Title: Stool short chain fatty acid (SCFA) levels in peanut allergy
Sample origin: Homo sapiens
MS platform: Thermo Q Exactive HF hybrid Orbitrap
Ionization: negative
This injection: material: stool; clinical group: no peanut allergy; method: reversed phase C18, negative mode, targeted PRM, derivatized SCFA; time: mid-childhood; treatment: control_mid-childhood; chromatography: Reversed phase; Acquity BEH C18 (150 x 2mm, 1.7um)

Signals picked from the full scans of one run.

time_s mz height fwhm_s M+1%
393 336.0403 6.9e3 2 -
393 269.1027 6.7e3 4 -
394 452.8712 6.2e3 5 -
394 470.8854 6.1e3 2 -
394 210.9827 1.0e4 37 -
394 324.9420 7.7e3 4 -
394 233.9174 6.2e3 3 -
394 250.0827 1.0e4 2 -
394 196.9209 7.5e3 5 -
394 318.9516 6.0e3 3 -
395 165.8932 1.1e4 45 -
395 209.9181 7.7e3 16 -
395 204.9657 7.5e3 20 -
395 222.9187 6.7e3 3 -
395 325.1287 6.2e3 8 -
395 244.9848 6.8e3 4 -
395 219.8446 8.6e3 8 -
395 312.9348 8.6e3 30 -
395 152.8824 6.5e3 13 -
395 274.0596 1.1e4 2 -
396 362.8742 1.2e4 9 -
396 381.1662 8.3e3 2 -
396 301.9051 6.3e3 7 -
396 188.8866 6.3e3 5 -
396 155.1429 8.2e3 38 -
396 314.8733 7.0e3 2 -
396 271.1183 1.2e4 76 -
396 276.0620 9.9e3 2 -
396 306.0703 8.5e3 3 -
396 220.9231 6.4e3 5 -
396 400.1103 7.8e3 2 -
396 287.1132 6.2e3 4 -
397 241.0685 1.2e4 40 -
397 168.8351 7.0e3 22 -
397 259.9088 6.5e3 8 -
397 166.0133 6.3e3 5 -
397 356.9402 6.3e3 9 -
397 245.8924 6.3e3 4 -
397 199.0966 2.2e4 65 -
397 280.0934 1.2e4 3 -
397 362.0990 1.7e4 3 -
397 301.1287 6.5e3 2 -
397 204.9658 5.9e3 10 -
398 160.9142 1.5e4 12 -
398 379.0890 1.3e4 2 -
398 316.0933 2.1e4 3 -
398 161.0443 6.0e3 1 -
398 274.9598 6.5e3 5 -
398 352.0701 6.5e3 2 -
398 279.9541 6.5e3 4 -
398 269.9056 5.9e3 2 -
398 299.1140 1.8e4 3 -
398 211.0454 1.7e4 3 -
398 241.1075 7.7e3 17 -
399 309.9628 1.9e4 3 -
399 299.9340 1.1e4 2 -
399 281.0095 1.1e4 2 -
399 255.0101 8.8e3 2 -
399 160.9141 1.4e4 2 -
399 289.9052 9.2e3 2 -
399 291.9023 8.1e3 2 -
399 377.9503 7.9e3 2 -
399 259.0131 6.9e3 6 -
399 158.8917 6.0e3 3 -
400 296.8817 7.1e3 4 -
400 181.0159 7.0e3 6 -
400 159.8926 6.8e3 9 -
400 459.8837 6.6e3 3 -
400 209.0116 6.6e3 8 -
400 207.0112 6.3e3 4 -
400 231.8626 8.8e3 3 -
400 314.8733 6.9e3 12 -
400 430.9277 6.3e3 4 -
400 168.9474 7.1e3 7 -
401 288.8581 6.0e3 4 -
401 386.2309 1.0e4 3 -
401 160.9141 1.6e4 3 -
401 432.2358 1.5e4 3 -
401 422.2075 1.1e4 3 -
401 284.8857 7.6e3 12 -
401 462.8785 6.7e3 14 -
401 220.9231 5.9e3 7 -
401 179.0339 5.9e3 4 -
401 385.2227 1.2e4 3 -
401 448.2183 1.2e4 3 -
401 280.0570 8.6e3 2 -
402 152.8824 6.9e3 8 -
402 265.9100 6.5e3 5 -
402 295.8812 7.7e3 2 -
402 315.1445 6.0e3 9 -
402 249.0316 9.2e3 19 -
402 180.9115 6.4e3 6 -
402 199.0015 6.0e3 3 -
402 273.9229 6.0e3 5 -
402 424.9109 7.1e3 12 -
402 168.9477 6.9e3 6 -
402 159.9640 6.1e3 2 -
402 231.1231 6.0e3 8 -
403 315.0903 1.5e4 19 -
403 304.0701 1.2e4 2 -
403 267.8864 8.1e3 20 -
403 261.8504 7.1e3 17 -
403 317.9215 6.9e3 6 -
403 373.9045 6.4e3 12 -
403 268.0935 1.4e4 3 -
403 331.0891 1.3e4 3 -
403 181.0149 9.0e3 8 -
403 373.1320 6.6e3 10 -
403 393.8931 5.9e3 6 -
403 314.0989 1.5e4 2 -
403 427.1512 8.2e3 1 -
403 238.0463 7.8e3 3 -
404 240.9241 8.9e3 11 -
404 198.9217 7.4e3 25 -
404 242.8748 6.7e3 7 -
404 355.8549 6.6e3 7 -
404 190.9463 6.2e3 5 -
404 164.0454 6.0e3 11 -
404 187.9408 7.6e3 35 -
404 279.9541 7.0e3 3 -
404 271.0641 6.3e3 5 -
405 223.9013 1.0e4 11 -
405 179.0339 6.3e3 6 -
405 355.1259 1.3e4 3 -
405 307.8555 7.1e3 13 -
405 160.9140 1.3e4 3 -
406 219.9492 7.9e3 6 -
406 365.1397 6.4e3 2 -
406 345.1237 1.8e4 6 -
406 319.1040 1.3e4 3 -
406 172.0685 6.9e3 5 -
406 200.9971 6.7e3 5 -
406 387.8756 6.5e3 7 -
406 274.9597 6.4e3 6 -
406 166.0134 5.9e3 7 -
406 318.1047 1.0e4 5 -
406 301.9051 6.9e3 2 -
407 269.1027 1.3e4 30 -
407 215.0665 6.0e3 6 -
407 234.1573 7.4e3 3 -
407 151.0388 7.0e3 10 -
407 430.9276 7.2e3 10 -
408 235.8608 8.3e3 67 -
408 365.1096 7.2e3 2 -
408 487.1689 7.1e3 2 -
408 345.8637 6.8e3 4 -
408 160.9140 1.6e4 2 -
408 366.9301 7.3e3 14 -
409 236.0861 8.6e3 3 -
409 360.1388 8.3e3 2 -
409 452.8712 7.5e3 15 -
409 282.0918 7.2e3 1 -
409 163.9402 6.6e3 2 -
409 171.1015 1.1e4 19 -
409 299.0819 7.3e3 2 -
409 152.8824 6.9e3 2 -
410 168.9478 7.4e3 3 -
410 272.8892 5.9e3 4 -
410 174.9962 1.6e4 3 -
410 160.9141 1.6e4 3 -
410 181.0154 1.0e4 3 -
410 279.0729 8.8e3 2 -
410 220.9231 5.9e3 2 -
410 159.8926 6.9e3 8 -
410 219.9492 6.1e3 2 -
411 279.1093 2.0e4 3 -
411 233.0673 1.4e4 2 -
411 187.0601 6.5e3 11 -
411 176.8995 6.3e3 6 -
411 385.1323 6.2e3 2 -
411 209.9184 6.0e3 4 -
412 365.8885 1.3e4 18 -
412 403.8779 7.5e3 6 -
412 424.9109 7.3e3 8 -
412 301.1287 7.2e3 8 -
412 243.0490 7.1e3 3 -
412 242.0568 1.8e4 24 -
412 210.9828 8.6e3 7 -
412 325.1168 1.9e4 3 -
412 385.8792 1.0e4 68 -
412 279.9541 8.2e3 3 -
412 387.1479 8.2e3 16 -
412 233.9173 7.0e3 6 -
412 277.0963 1.6e4 6 -
412 174.0009 1.2e4 12 -
412 180.9114 7.2e3 7 -
413 293.0299 1.7e4 6 -
413 295.0276 1.5e4 4 -
413 482.1268 1.4e4 4 -
413 197.8070 1.2e4 7 -
413 366.8743 1.1e4 6 -
413 201.9051 1.0e4 8 -
413 437.8478 8.7e3 2 -
413 324.9420 6.9e3 18 -
413 494.0010 1.8e4 5 -
413 389.0238 1.7e4 4 -
413 313.9896 1.6e4 2 -
413 331.0395 1.4e4 4 -
413 330.1457 1.2e4 19 -
413 221.9020 1.2e4 67 -
413 385.9384 1.1e4 11 -
413 274.9598 9.3e3 6 -
413 400.9087 9.2e3 46 -
413 175.0600 7.8e3 2 -
413 188.0999 2.4e4 23 -
413 312.8845 1.6e4 4 -
413 349.9943 1.6e4 3 -
413 317.0242 1.5e4 4 -
414 415.9847 2.1e4 4 -
414 252.0743 2.0e4 3 -
414 277.0664 1.5e4 25 -
414 159.9807 1.4e4 5 -
414 160.9141 1.3e4 4 -
414 181.0151 1.2e4 12 -
414 251.1478 1.1e4 4 -
414 411.8929 9.7e3 71 -
414 154.0133 9.6e3 2 -
414 154.9892 9.5e3 4 -
414 183.9134 8.7e3 2 -
414 160.8915 8.3e3 12 -
414 305.0001 1.6e4 4 -
414 313.0001 1.4e4 4 -
414 342.9470 1.2e4 15 -
414 154.9453 1.1e4 5 -
414 301.1198 7.6e3 2 -
414 227.9660 1.4e4 77 -
414 350.9231 9.3e3 7 -
415 199.9387 1.9e4 6 -
415 250.9641 1.4e4 44 -
415 397.1296 1.3e4 5 -
415 391.8963 1.3e4 5 -
415 239.0530 1.0e4 11 -
415 251.0066 1.0e4 4 -
415 173.0444 7.6e3 22 -
415 168.9478 7.5e3 21 -
415 211.0910 2.0e4 4 -
415 311.0022 1.8e4 4 -
415 193.0497 1.6e4 4 -
415 153.0515 1.6e4 4 -
415 192.0656 1.5e4 19 -
415 183.1015 1.1e4 33 -
415 169.0909 1.0e4 4 -
415 277.8761 1.5e4 68 -
415 272.8983 1.4e4 24 -
415 288.9528 1.4e4 34 -
415 218.9695 1.3e4 6 -
415 349.0785 1.3e4 5 -
415 201.0758 1.2e4 7 -
415 292.9863 1.0e4 48 -
415 452.8713 8.8e3 5 -
415 366.8743 8.4e3 11 -
415 268.9202 7.8e3 2 -
415 244.9848 2.4e4 34 -
415 156.9146 1.1e4 17 -
415 307.8897 1.1e4 37 -
415 286.9693 1.1e4 76 -
415 287.9051 9.7e3 2 -
416 422.1838 2.0e4 3 -
416 256.8944 9.8e3 40 -
416 171.9399 8.6e3 18 -
416 266.9939 8.6e3 3 -
416 200.9854 1.3e4 22 -
416 200.9972 1.2e4 7 -
416 197.0808 1.1e4 60 -
416 155.8729 9.5e3 5 -
416 151.0388 8.4e3 10 -
416 322.0651 2.3e4 3 -
416 160.9140 1.5e4 1 -
416 352.9947 1.3e4 3 -
416 288.9141 9.3e3 3 -
416 187.0133 8.6e3 6 -
416 225.1125 8.2e3 24 -
416 259.1182 7.6e3 23 -
416 269.0485 6.4e3 7 -
417 174.9958 2.0e4 10 -
417 286.9077 1.3e4 7 -
417 315.0904 9.9e3 15 -
417 177.9045 9.8e3 45 -
417 460.1576 9.7e3 3 -
417 175.0600 9.6e3 43 -
417 169.0494 9.5e3 35 -
417 216.9277 9.1e3 45 -
417 239.9344 7.9e3 2 -
417 309.0409 2.2e4 21 -
417 306.0491 2.1e4 2 -
417 309.8696 1.2e4 11 -
417 389.8910 1.1e4 19 -
417 315.8633 1.1e4 15 -
417 243.0868 9.8e3 25 -
417 187.0601 7.7e3 14 -
417 385.1321 7.4e3 4 -
417 176.8995 6.8e3 12 -
417 384.8744 6.5e3 2 -
417 284.9242 1.7e4 11 -
417 362.8743 1.3e4 38 -
417 275.9055 1.0e4 28 -
417 218.3203 1.0e4 1 -
417 319.8886 8.5e3 23 -
417 235.8599 7.4e3 4 -
417 244.9596 7.3e3 15 -
417 430.9276 6.6e3 25 -
417 196.9458 1.6e4 139 -
417 249.9340 1.3e4 10 -
417 356.9234 1.2e4 7 -
417 231.1231 8.7e3 11 -
417 272.8893 8.0e3 3 -
417 312.8844 7.7e3 3 -
417 368.9186 6.7e3 3 -
418 306.9606 2.4e4 4 -
418 420.9822 2.1e4 4 -
418 345.9011 1.1e4 15 -
418 432.8643 9.4e3 1 -
418 284.8856 8.7e3 2 -
418 279.9542 8.0e3 10 -
418 166.0134 7.9e3 11 -
418 273.1340 7.7e3 3 -
418 343.8930 7.5e3 5 -
418 342.9657 7.4e3 1 -
418 269.0849 7.4e3 15 -
418 180.9115 7.1e3 9 -
418 215.0088 2.1e4 4 -
418 160.9141 1.5e4 4 -
418 360.8573 1.3e4 14 -
418 367.9059 8.8e3 4 -
418 187.9408 8.4e3 22 -
418 221.9021 9.8e3 66 -
418 230.1108 8.7e3 26 -
419 352.9116 7.1e3 2 -
419 274.9597 6.9e3 2 -
419 225.9149 7.4e3 22 -
419 234.1574 6.8e3 11 -
419 181.9308 6.5e3 3 -
419 244.9389 5.9e3 2 -
419 385.9384 7.1e3 19 -
419 180.0404 6.5e3 3 -
420 162.8378 1.1e4 60 -
420 237.9554 8.0e3 21 -
420 251.0894 8.0e3 16 -
420 403.8779 6.4e3 4 -
420 379.0890 2.0e4 3 -
420 231.0867 2.0e4 33 -
420 352.0701 1.5e4 3 -
420 222.9054 1.1e4 54 -
420 325.8616 9.8e3 66 -
420 210.9491 8.0e3 6 -
420 444.8906 6.2e3 3 -
420 265.9100 6.2e3 4 -
420 162.8922 9.4e3 64 -
420 198.9217 7.6e3 57 -
421 271.1183 1.2e4 31 -
421 365.8885 9.9e3 8 -
421 163.0389 7.8e3 3 -
421 159.9640 6.3e3 2 -
421 196.9209 6.2e3 6 -
421 255.8214 1.4e4 64 -
421 265.9272 7.2e3 6 -
421 215.0916 1.2e4 53 -
421 174.9151 8.6e3 5 -
421 263.8889 7.1e3 5 -
421 215.0665 6.7e3 6 -
421 371.1530 5.9e3 4 -
421 187.8725 1.1e4 28 -
421 213.0549 1.0e4 4 -
421 247.8896 6.2e3 9 -
422 238.8893 7.3e3 46 -
422 160.8915 7.1e3 16 -
422 197.9222 6.3e3 5 -
422 160.9137 1.2e4 1 -
422 267.8863 7.4e3 18 -
422 283.0641 7.2e3 18 -
422 210.9827 6.9e3 5 -
422 170.8321 8.7e3 50 -
422 187.0133 6.6e3 4 -
423 202.9600 8.5e3 37 -
423 444.8905 6.9e3 4 -
423 155.8729 6.1e3 8 -
423 198.0784 5.9e3 8 -
423 432.8646 7.0e3 20 -
423 214.1440 6.1e3 5 -
423 160.9140 1.2e4 2 -
423 204.9658 6.7e3 5 -
424 215.9257 1.1e4 66 -
424 181.0160 7.3e3 1 -
424 442.1475 1.5e4 3 -
424 373.9046 7.4e3 10 -
424 373.1685 7.0e3 3 -
424 173.1172 6.4e3 13 -
424 312.9348 7.7e3 49 -
424 154.9453 7.6e3 8 -
424 312.8845 7.5e3 22 -
424 219.8447 7.1e3 2 -
425 160.9139 1.3e4 2 -
425 335.1496 8.4e3 12 -
425 297.0950 7.1e3 18 -
425 263.8889 6.9e3 17 -
425 319.0792 2.3e4 3 -
425 298.0830 7.4e3 10 -
425 452.8712 6.3e3 7 -
425 212.8860 6.1e3 9 -
426 324.9420 8.3e3 33 -
